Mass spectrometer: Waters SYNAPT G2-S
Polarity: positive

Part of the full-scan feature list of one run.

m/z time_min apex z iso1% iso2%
208.941 0.10 3.1e2 - - -
151.917 0.12 4.0e2 - - -
170.971 0.14 1.3e2 - - -
140.959 0.16 2.3e2 - - -
296.906 0.16 1.6e2 - - -
115.000 0.16 1.1e2 - - -
396.802 0.16 8.6e1 - - -
158.956 0.18 2.3e2 - - -
140.964 0.20 8.7e1 - - -
218.866 0.22 2.4e2 - - -
135.984 0.22 1.5e2 - - -
179.060 0.22 1.5e2 - - -
195.946 0.27 1.3e2 - - -
207.982 0.27 1.1e2 - - -
309.188 0.27 7.7e1 - - -
183.108 0.28 2.1e2 - - -
201.861 0.28 9.1e1 - - -
250.899 0.30 1.6e2 - - -
185.887 0.32 1.7e2 - - -
179.913 0.32 1.3e2 - - -
174.933 0.32 1.0e2 - - -
312.331 0.34 1.6e2 - - -
177.943 0.34 1.3e2 - - -
157.998 0.34 1.2e2 - - -
199.144 0.34 1.0e2 - - -
176.979 0.34 9.1e1 - - -
331.853 0.34 9.0e1 - - -
174.125 0.34 8.9e1 - - -
162.933 0.34 8.5e1 - - -
191.935 0.36 4.3e2 - - -
241.883 0.36 2.6e2 - - -
223.904 0.36 1.9e2 - - -
187.122 0.36 1.5e2 - - -
143.954 0.36 1.5e2 - - -
140.063 0.36 1.2e2 - - -
115.958 0.36 1.1e2 - - -
181.104 0.38 2.4e2 - - -
140.992 0.38 1.4e2 - - -
262.854 0.38 1.1e2 - - -
182.959 0.40 4.2e2 - - -
